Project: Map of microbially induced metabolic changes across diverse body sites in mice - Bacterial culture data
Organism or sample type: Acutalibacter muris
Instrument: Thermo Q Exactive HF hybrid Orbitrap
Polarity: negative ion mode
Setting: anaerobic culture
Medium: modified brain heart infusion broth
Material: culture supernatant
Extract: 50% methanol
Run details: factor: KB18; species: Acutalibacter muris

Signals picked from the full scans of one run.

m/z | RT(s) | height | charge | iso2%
234.076 | 97 | 5.5e4 | 1 | -
93.009 | 97 | 3.2e4 | - | -
333.109 | 97 | 3.0e4 | - | -
148.952 | 97 | 7.7e4 | - | -
257.113 | 97 | 2.7e4 | - | -
240.084 | 97 | 2.4e4 | 1 | -
247.998 | 97 | 1.5e4 | - | -
190.964 | 98 | 5.1e4 | - | -
83.025 | 98 | 4.9e4 | - | -
237.978 | 98 | 3.8e4 | - | -
146.927 | 98 | 3.5e4 | - | -
96.960 | 98 | 1.7e4 | - | -
470.237 | 98 | 1.7e4 | - | -
215.001 | 98 | 1.5e4 | - | -
273.071 | 98 | 1.4e4 | - | -
185.962 | 98 | 1.1e4 | - | -
131.034 | 99 | 7.5e4 | - | -
130.087 | 99 | 5.5e4 | 1 | -
115.943 | 99 | 2.7e4 | - | -
184.097 | 99 | 9.0e4 | 1 | -
115.897 | 99 | 3.3e4 | - | -
468.131 | 99 | 2.2e4 | 1 | -
269.916 | 99 | 2.1e4 | - | -
61.988 | 99 | 2.0e4 | - | -
241.118 | 100 | 8.7e4 | - | -
100.914 | 100 | 4.7e4 | - | -
202.107 | 100 | 2.7e4 | 1 | -
272.022 | 100 | 2.4e4 | 1 | -
144.890 | 100 | 2.0e4 | - | -
100.926 | 100 | 1.8e4 | - | -
257.149 | 100 | 1.6e4 | - | -
128.928 | 100 | 1.2e4 | - | -
290.889 | 100 | 1.1e4 | - | -
344.123 | 101 | 2.7e4 | - | -
101.006 | 102 | 2.5e4 | - | -
184.061 | 102 | 5.3e4 | 1 | -
100.952 | 102 | 4.0e4 | - | -
271.931 | 102 | 3.9e4 | 1 | 4
115.943 | 102 | 3.0e4 | - | -
144.955 | 102 | 1.7e4 | - | -
470.147 | 102 | 1.5e4 | - | -
242.121 | 102 | 1.1e4 | - | -
117.042 | 103 | 2.9e4 | - | -
116.995 | 104 | 3.6e4 | - | -
144.891 | 104 | 1.8e4 | - | -
100.926 | 104 | 1.6e4 | - | -
268.025 | 104 | 1.5e4 | - | -
116.035 | 106 | 8.2e4 | - | -
117.042 | 106 | 5.5e4 | - | -
100.952 | 106 | 3.7e4 | 1 | -
116.995 | 106 | 2.7e4 | - | -
174.977 | 107 | 1.1e4 | - | -
167.836 | 107 | 5.8e4 | - | -
171.831 | 107 | 2.2e4 | - | -
215.037 | 107 | 1.8e4 | - | -
217.944 | 108 | 5.2e4 | 1 | -
277.859 | 108 | 4.3e4 | - | -
185.006 | 108 | 3.8e4 | - | -
98.024 | 108 | 1.4e4 | - | -
144.955 | 108 | 1.3e4 | - | -
169.833 | 109 | 5.3e4 | - | -
279.856 | 109 | 4.0e4 | 1 | 34
214.949 | 109 | 2.2e4 | - | -
171.830 | 109 | 1.4e4 | - | -
257.946 | 109 | 1.3e4 | - | -
273.000 | 109 | 2.6e4 | - | -
169.834 | 109 | 2.2e4 | - | -
115.944 | 109 | 1.7e4 | - | -
116.995 | 111 | 4.8e4 | - | -
227.012 | 111 | 3.0e4 | - | -
100.914 | 111 | 2.3e4 | - | -
115.897 | 111 | 1.7e4 | - | -
117.027 | 111 | 1.2e4 | - | -
100.952 | 112 | 2.4e4 | - | -
117.010 | 112 | 1.3e4 | - | -
116.995 | 112 | 5.3e4 | - | -
100.926 | 112 | 1.2e4 | - | -
74.032 | 112 | 1.1e4 | - | -
117.043 | 113 | 4.5e4 | - | -
218.942 | 113 | 1.2e4 | - | -
144.029 | 114 | 3.4e4 | - | -
83.025 | 114 | 3.4e4 | - | -
100.040 | 114 | 1.7e4 | - | -
116.995 | 115 | 5.1e4 | - | -
153.868 | 115 | 3.6e4 | - | -
235.917 | 115 | 3.1e4 | - | -
258.030 | 115 | 1.3e4 | 1 | -
226.071 | 115 | 6.4e4 | 1 | -
139.001 | 115 | 4.2e4 | - | -
199.941 | 115 | 3.7e4 | - | -
284.930 | 115 | 3.3e4 | 1 | -
146.927 | 115 | 2.2e4 | - | -
155.865 | 115 | 2.0e4 | - | -
224.016 | 115 | 1.2e4 | - | -
116.995 | 116 | 3.5e4 | - | -
133.050 | 116 | 2.1e4 | - | -
100.914 | 116 | 1.9e4 | - | -
85.999 | 118 | 1.2e4 | - | -
83.025 | 119 | 4.5e4 | - | -
527.248 | 119 | 2.7e4 | - | -
144.066 | 120 | 6.4e4 | 1 | -
100.926 | 120 | 1.7e4 | - | -
177.040 | 122 | 1.1e4 | - | -
75.008 | 123 | 3.1e4 | - | -
100.926 | 125 | 1.8e4 | - | -
251.920 | 125 | 1.1e4 | - | -
84.009 | 126 | 1.1e5 | - | -
253.793 | 126 | 1.3e4 | - | -
211.071 | 127 | 1.1e4 | - | -
226.119 | 128 | 8.5e4 | - | -
244.847 | 128 | 5.5e4 | - | -
227.103 | 128 | 3.9e4 | 1 | -
230.102 | 128 | 1.9e4 | - | -
146.927 | 128 | 1.7e4 | - | -
202.907 | 128 | 1.5e4 | - | -
245.847 | 128 | 1.1e4 | - | -
212.055 | 129 | 3.3e4 | 1 | -
173.925 | 129 | 3.2e4 | - | -
202.856 | 129 | 1.1e4 | - | -
192.066 | 130 | 3.7e4 | - | -
209.066 | 130 | 1.4e4 | - | -
309.105 | 130 | 1.4e4 | 1 | -
190.050 | 132 | 2.3e4 | 1 | -
115.897 | 132 | 1.8e4 | - | -
83.025 | 133 | 5.0e4 | - | -
144.045 | 133 | 1.4e4 | - | -
332.085 | 137 | 1.1e4 | - | -
167.836 | 138 | 4.1e4 | - | -
325.012 | 138 | 2.1e4 | 1 | -
239.076 | 138 | 1.9e4 | 1 | -
171.831 | 138 | 1.6e4 | - | -
452.213 | 138 | 1.4e4 | 1 | -
120.038 | 139 | 9.4e4 | - | -
218.959 | 139 | 8.8e4 | - | -
451.181 | 139 | 6.2e4 | - | -
101.024 | 139 | 4.5e4 | 1 | -
341.107 | 139 | 2.8e4 | 1 | -
261.058 | 139 | 2.2e4 | 1 | -
367.110 | 139 | 1.7e4 | - | -
204.050 | 139 | 1.5e4 | - | -
227.094 | 139 | 1.1e4 | 1 | -
169.833 | 140 | 3.7e4 | - | -
105.960 | 141 | 8.6e4 | - | -
267.071 | 141 | 7.7e4 | 1 | -
467.212 | 141 | 5.9e4 | 1 | -
187.021 | 141 | 4.7e4 | - | -
345.129 | 141 | 3.2e4 | 1 | -
293.074 | 141 | 3.1e4 | - | -
201.956 | 141 | 2.6e4 | - | -
361.160 | 141 | 2.4e4 | - | -
447.160 | 141 | 2.1e4 | 1 | -
306.081 | 141 | 1.7e4 | - | -
257.042 | 141 | 1.6e4 | - | -
141.019 | 141 | 1.6e4 | - | -
452.185 | 141 | 1.3e4 | - | -
473.163 | 141 | 1.2e4 | - | -
181.097 | 141 | 1.2e4 | - | -
59.013 | 142 | 9.6e4 | - | -
259.074 | 142 | 2.0e4 | - | -
326.134 | 142 | 1.7e4 | - | -
483.244 | 142 | 1.5e4 | 1 | -
226.084 | 142 | 1.5e4 | - | -
489.194 | 142 | 1.2e4 | - | -
310.103 | 142 | 1.2e4 | - | -
171.040 | 142 | 1.2e4 | - | -
100.926 | 143 | 1.5e4 | - | -
119.010 | 143 | 1.3e4 | - | -
100.914 | 145 | 2.1e4 | - | -
146.927 | 145 | 1.6e4 | - | -
83.025 | 147 | 5.0e4 | - | -
343.149 | 149 | 5.4e4 | 1 | -
146.927 | 150 | 1.5e4 | - | -
139.944 | 154 | 3.5e4 | - | -
291.097 | 155 | 1.2e4 | 1 | -
146.927 | 156 | 1.5e4 | - | -
202.107 | 156 | 5.4e4 | 1 | -
100.926 | 157 | 1.5e4 | - | -
184.934 | 158 | 2.6e4 | - | -
100.914 | 158 | 1.8e4 | - | -
88.040 | 161 | 6.8e4 | - | -
192.066 | 162 | 8.7e4 | - | -
146.927 | 163 | 1.5e4 | - | -
100.926 | 165 | 1.8e4 | - | -
146.927 | 165 | 1.5e4 | - | -
221.066 | 166 | 3.5e4 | - | -
260.103 | 166 | 1.7e4 | 1 | -
190.017 | 167 | 1.9e4 | - | -
257.042 | 167 | 1.7e4 | - | -
229.118 | 168 | 1.2e4 | - | -
306.081 | 168 | 2.2e4 | 1 | -
173.925 | 170 | 3.0e4 | - | -
267.071 | 171 | 1.1e5 | 1 | -
116.035 | 171 | 2.3e4 | - | -
149.045 | 171 | 2.3e4 | - | -
83.025 | 172 | 5.4e4 | - | -
161.045 | 172 | 5.1e4 | 1 | -
197.056 | 173 | 9.0e4 | 1 | -
202.907 | 173 | 2.7e4 | - | -
244.027 | 173 | 1.9e4 | - | -
247.808 | 173 | 1.3e4 | - | -
117.019 | 174 | 3.5e4 | - | -
116.035 | 174 | 3.0e4 | - | -
253.793 | 174 | 1.2e4 | - | -
176.038 | 174 | 5.5e4 | - | -
83.025 | 174 | 5.2e4 | - | -
153.868 | 174 | 3.9e4 | - | -
198.022 | 174 | 2.4e4 | 1 | -
216.087 | 174 | 2.2e4 | 1 | -
155.865 | 175 | 2.2e4 | - | -
221.949 | 176 | 1.5e4 | - | -
313.048 | 176 | 1.4e4 | - | -
184.043 | 176 | 1.2e4 | - | -
116.035 | 177 | 3.3e4 | - | -
155.873 | 179 | 2.5e4 | - | -
100.926 | 180 | 1.1e4 | - | -
240.134 | 181 | 1.3e4 | - | -
83.025 | 182 | 5.3e4 | - | -
116.035 | 182 | 2.6e4 | - | -
57.975 | 183 | 1.5e4 | - | -
146.927 | 184 | 1.5e4 | - | -
182.045 | 184 | 1.3e4 | - | -
244.075 | 184 | 4.6e4 | 1 | 6
251.947 | 184 | 2.6e4 | 1 | -
225.913 | 184 | 1.2e4 | - | -
188.056 | 185 | 4.9e4 | 1 | -
100.914 | 185 | 1.7e4 | - | -
85.999 | 185 | 1.3e4 | - | -
117.055 | 187 | 2.1e4 | - | -
146.927 | 188 | 1.3e4 | - | -
212.936 | 189 | 1.8e4 | - | -
106.041 | 191 | 1.2e4 | - | -
138.019 | 192 | 2.6e4 | - | -
160.061 | 192 | 1.7e4 | - | -
136.892 | 192 | 1.1e4 | - | -
243.134 | 192 | 1.1e4 | - | -
295.090 | 193 | 3.7e4 | 1 | -
471.171 | 193 | 2.2e4 | - | -
309.108 | 193 | 1.7e4 | - | -
101.941 | 193 | 1.2e4 | - | -
183.113 | 193 | 1.2e4 | - | -
184.934 | 193 | 9.2e4 | 1 | -
312.119 | 193 | 4.5e4 | 1 | 5
188.092 | 193 | 3.2e4 | - | -
169.025 | 193 | 2.9e4 | - | -
334.100 | 193 | 2.7e4 | - | -
148.918 | 193 | 1.5e4 | - | -
85.012 | 193 | 1.2e4 | - | -
84.990 | 194 | 8.9e4 | - | -
117.055 | 194 | 8.4e4 | 1 | -
135.894 | 194 | 5.5e4 | 1 | -
124.001 | 194 | 5.2e4 | - | -
181.939 | 194 | 4.0e4 | - | -
192.928 | 194 | 3.5e4 | - | -
146.923 | 194 | 3.3e4 | - | -
251.920 | 194 | 2.2e4 | - | -
191.007 | 194 | 1.9e4 | - | -
90.933 | 194 | 1.5e4 | - | -
151.996 | 194 | 1.5e4 | - | -
194.923 | 194 | 1.3e4 | - | -
140.952 | 194 | 1.1e4 | - | -
127.928 | 194 | 1.1e4 | - | -
111.019 | 195 | 9.6e4 | 1 | -
279.037 | 195 | 9.4e4 | 1 | 29
214.107 | 195 | 4.0e4 | - | -
110.035 | 195 | 3.6e4 | - | -
100.926 | 195 | 3.6e4 | - | -
132.900 | 195 | 2.4e4 | - | -
259.100 | 195 | 2.1e4 | - | -
165.055 | 195 | 2.1e4 | - | -
136.051 | 195 | 1.6e4 | - | -
311.048 | 195 | 1.6e4 | - | -
140.944 | 195 | 1.2e4 | - | -
103.956 | 195 | 1.1e4 | - | -
500.782 | 196 | 5.7e4 | 1 | 30
100.952 | 196 | 2.5e4 | - | -
115.944 | 196 | 2.0e4 | - | -
333.092 | 196 | 1.7e4 | - | -
128.928 | 196 | 1.4e4 | - | -
144.955 | 196 | 1.2e4 | - | -
173.925 | 196 | 4.9e4 | - | -
297.732 | 196 | 2.9e4 | - | -
115.897 | 196 | 2.5e4 | - | -
245.847 | 196 | 1.5e4 | - | -
187.021 | 196 | 1.4e4 | - | -
253.792 | 196 | 1.1e4 | - | -
234.819 | 197 | 1.1e5 | - | -
117.919 | 197 | 1.0e5 | - | -
543.779 | 197 | 8.6e4 | 1 | -
244.847 | 197 | 7.1e4 | - | -
201.858 | 197 | 4.9e4 | - | -
100.914 | 197 | 3.4e4 | - | -
194.905 | 197 | 2.6e4 | - | -
236.816 | 197 | 2.4e4 | - | -
295.734 | 197 | 2.4e4 | - | -
198.863 | 197 | 2.3e4 | - | -
182.988 | 197 | 2.2e4 | - | -
235.819 | 197 | 2.1e4 | - | -
146.927 | 197 | 2.1e4 | - | -
129.936 | 197 | 1.8e4 | - | -
299.729 | 197 | 1.8e4 | - | -
144.890 | 197 | 1.5e4 | - | -
541.783 | 197 | 1.3e4 | - | -
199.850 | 197 | 1.3e4 | - | -
202.856 | 197 | 1.2e4 | - | -
117.019 | 198 | 6.2e4 | 1 | -
115.897 | 199 | 2.1e4 | - | -
100.952 | 199 | 3.0e4 | 1 | -
498.782 | 199 | 2.8e4 | - | -
115.943 | 199 | 2.3e4 | - | -
144.955 | 199 | 1.4e4 | - | -
230.102 | 200 | 2.3e4 | - | -
250.107 | 200 | 1.5e4 | - | -
68.014 | 201 | 8.3e4 | - | -
293.074 | 201 | 3.4e4 | 1 | -
309.108 | 201 | 3.1e4 | 1 | -
261.063 | 201 | 1.7e4 | - | -
310.103 | 202 | 2.4e4 | 1 | -
263.102 | 202 | 2.3e4 | - | -
118.926 | 202 | 1.2e4 | - | -
219.076 | 202 | 1.2e4 | - | -
83.025 | 202 | 4.0e4 | - | -
100.952 | 202 | 2.1e4 | - | -
182.006 | 203 | 2.2e4 | - | -
243.043 | 203 | 1.3e4 | - | -
279.058 | 204 | 2.6e4 | 1 | -
318.069 | 204 | 1.1e4 | - | -
281.074 | 206 | 1.4e4 | - | -
218.102 | 207 | 6.6e4 | - | -
469.779 | 207 | 3.1e4 | - | -
250.071 | 207 | 1.8e4 | - | -
325.139 | 207 | 1.1e4 | - | -
109.999 | 208 | 3.3e4 | - | -
298.103 | 208 | 1.1e4 | - | -
121.981 | 208 | 3.0e4 | - | -
100.926 | 208 | 2.6e4 | - | -
108.935 | 208 | 2.5e4 | - | -
243.097 | 209 | 5.4e4 | 1 | -
329.134 | 209 | 5.3e4 | 1 | -
209.066 | 209 | 2.0e4 | - | -
198.807 | 209 | 1.2e4 | - | -
226.829 | 210 | 4.1e4 | - | -
224.802 | 210 | 3.9e4 | - | -
212.055 | 210 | 3.4e4 | - | -
157.025 | 210 | 3.2e4 | - | -
115.944 | 210 | 1.8e4 | - | -
100.914 | 210 | 1.6e4 | - | -
287.745 | 210 | 1.4e4 | - | -
289.742 | 210 | 1.3e4 | - | -
247.808 | 211 | 3.8e4 | - | -
158.045 | 211 | 1.8e4 | - | -
249.807 | 211 | 1.8e4 | - | -
226.801 | 211 | 1.4e4 | - | -
380.712 | 211 | 1.4e4 | - | -
248.843 | 211 | 1.1e4 | - | -
195.811 | 211 | 3.2e4 | - | -
266.063 | 211 | 2.9e4 | - | -
201.801 | 212 | 5.5e4 | - | -
83.025 | 212 | 4.3e4 | - | -
114.934 | 212 | 3.0e4 | - | -
144.045 | 212 | 1.9e4 | - | -
240.134 | 213 | 1.0e5 | 1 | -
244.849 | 213 | 3.2e4 | - | -
100.926 | 213 | 3.2e4 | - | -
246.846 | 213 | 3.0e4 | - | -
59.996 | 213 | 1.9e4 | - | -
286.139 | 213 | 1.3e4 | - | -
276.111 | 213 | 1.3e4 | - | -
160.061 | 214 | 3.9e4 | - | -
98.949 | 214 | 2.2e4 | - | -
59.996 | 214 | 1.8e4 | - | -
273.901 | 214 | 1.7e4 | - | -
222.810 | 214 | 2.2e4 | - | -
274.118 | 214 | 2.0e4 | - | -
346.103 | 214 | 1.6e4 | - | -
299.918 | 214 | 1.3e4 | - | -
96.960 | 215 | 5.2e4 | - | -
124.954 | 215 | 3.3e4 | - | -
329.074 | 215 | 1.1e4 | - | -
243.080 | 217 | 1.8e4 | - | -
220.064 | 217 | 1.5e4 | - | -
103.040 | 217 | 6.2e4 | - | -
129.019 | 217 | 5.4e4 | - | -
272.103 | 217 | 3.4e4 | - | -
174.076 | 218 | 3.1e4 | - | -
193.815 | 218 | 3.0e4 | - | -
318.108 | 218 | 2.8e4 | 1 | -
238.020 | 218 | 1.9e4 | - | -
102.019 | 219 | 5.2e4 | - | -
100.926 | 219 | 2.7e4 | - | -
258.108 | 219 | 2.4e4 | - | -
173.045 | 219 | 1.9e4 | - | -
241.079 | 220 | 1.5e4 | - | -
93.009 | 220 | 3.4e4 | - | -
107.025 | 220 | 2.8e4 | - | -
267.058 | 221 | 8.5e4 | 1 | -
379.134 | 221 | 5.8e4 | 1 | -
399.150 | 221 | 3.0e4 | 1 | -
222.810 | 221 | 3.0e4 | - | -
298.996 | 221 | 2.5e4 | - | -
306.069 | 221 | 2.4e4 | - | -
